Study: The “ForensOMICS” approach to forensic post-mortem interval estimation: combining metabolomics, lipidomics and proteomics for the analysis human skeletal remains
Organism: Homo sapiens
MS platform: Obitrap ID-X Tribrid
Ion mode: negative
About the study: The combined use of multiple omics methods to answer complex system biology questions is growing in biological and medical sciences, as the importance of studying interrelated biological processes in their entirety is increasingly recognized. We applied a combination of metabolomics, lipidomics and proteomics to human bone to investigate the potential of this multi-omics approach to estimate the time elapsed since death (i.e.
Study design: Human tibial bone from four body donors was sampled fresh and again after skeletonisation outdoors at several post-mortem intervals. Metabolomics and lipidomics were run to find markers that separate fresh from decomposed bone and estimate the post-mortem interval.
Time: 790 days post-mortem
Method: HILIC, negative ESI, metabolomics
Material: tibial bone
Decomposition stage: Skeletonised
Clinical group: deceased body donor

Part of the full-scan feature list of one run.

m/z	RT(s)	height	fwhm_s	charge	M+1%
596.267	99	8.7e4	8	-	-
709.352	99	8.4e4	10	-	-
427.230	99	8.3e4	6	-	-
572.266	99	8.2e4	6	-	-
663.345	99	8.1e4	8	-	-
724.362	99	8.0e4	6	-	-
622.354	99	7.7e4	5	-	-
499.214	99	7.2e4	4	-	-
586.284	99	7.0e4	6	-	-
627.311	99	7.0e4	6	-	-
580.307	99	6.9e4	12	-	-
609.300	99	6.6e4	6	-	-
496.201	99	5.9e4	6	-	-
635.315	99	5.6e4	8	-	-
722.383	99	5.5e4	11	-	-
391.136	99	5.5e4	4	-	-
383.155	99	5.1e4	5	-	-
594.287	100	1.0e5	5	-	-
353.145	100	1.0e5	5	-	-
501.230	100	1.0e5	5	-	-
417.197	100	1.0e5	5	-	-
623.315	100	1.0e5	8	-	-
465.208	100	9.9e4	8	-	-
498.218	100	9.5e4	7	-	-
545.046	100	8.6e4	3	-	-
479.224	100	8.4e4	8	-	-
408.187	100	8.4e4	7	-	-
469.204	100	7.7e4	5	-	-
621.299	100	7.6e4	6	-	-
406.148	100	6.9e4	4	-	-
559.270	100	6.8e4	5	-	-
726.341	100	6.5e4	5	-	-
625.330	100	6.1e4	8	-	-
679.305	100	6.1e4	4	-	-
570.251	100	5.9e4	4	-	-
369.226	100	5.7e4	4	-	-
655.341	100	1.1e5	6	-	-
379.247	100	1.1e5	5	-	-
425.214	100	1.1e5	5	-	-
381.176	100	1.1e5	8	-	-
415.181	100	1.0e5	4	-	-
453.209	100	1.0e5	6	-	-
712.102	100	1.0e5	4	-	-
354.177	100	9.6e4	4	-	-
541.297	100	9.3e4	8	-	-
372.187	100	9.1e4	4	-	-
540.278	100	9.0e4	11	-	-
665.325	100	8.8e4	8	-	-
456.171	100	8.8e4	4	-	-
608.304	100	8.7e4	9	-	-
355.247	100	8.7e4	5	-	-
488.233	100	8.7e4	6	-	-
622.280	100	8.6e4	5	-	-
741.139	100	8.6e4	3	-	-
642.307	100	8.5e4	3	-	-
692.340	100	8.3e4	5	-	-
649.330	100	8.3e4	7	-	-
557.255	100	8.2e4	6	-	-
472.202	100	8.2e4	5	-	-
388.182	100	8.2e4	7	-	-
424.182	100	8.1e4	6	-	-
586.319	100	8.0e4	5	-	-
685.348	100	8.0e4	6	-	-
487.251	100	8.0e4	6	-	-
440.176	100	7.8e4	6	-	-
592.308	100	7.7e4	9	-	-
694.350	100	7.5e4	6	-	-
614.315	100	7.1e4	6	-	-
750.377	100	7.0e4	5	-	-
640.328	100	7.0e4	5	-	-
679.374	100	6.8e4	5	-	-
545.255	100	6.8e4	5	-	-
441.246	100	6.7e4	6	-	-
450.197	100	6.6e4	6	-	-
434.179	100	6.5e4	6	-	-
533.232	100	6.4e4	2	-	-
511.214	100	6.3e4	7	-	-
436.218	100	6.3e4	6	-	-
459.184	100	6.2e4	5	-	-
464.211	100	6.0e4	7	-	-
634.318	100	6.0e4	8	-	-
669.356	100	5.9e4	4	-	-
693.353	100	5.7e4	4	-	-
411.186	100	5.3e4	4	-	-
696.365	100	5.3e4	6	-	-
423.200	100	5.2e4	6	-	-
576.186	100	5.1e4	4	-	-
379.137	100	4.8e4	3	-	-
471.256	101	1.0e5	4	-	-
523.250	101	1.0e5	6	-	-
371.155	101	9.0e4	6	-	-
398.166	101	8.9e4	7	-	-
403.181	101	8.5e4	4	-	-
545.234	101	8.3e4	3	-	-
500.234	101	8.1e4	6	-	-
447.222	101	7.7e4	9	-	-
436.181	101	7.0e4	6	-	-
514.249	101	7.0e4	8	-	-
652.329	101	6.5e4	6	-	-
665.292	101	6.2e4	8	-	-
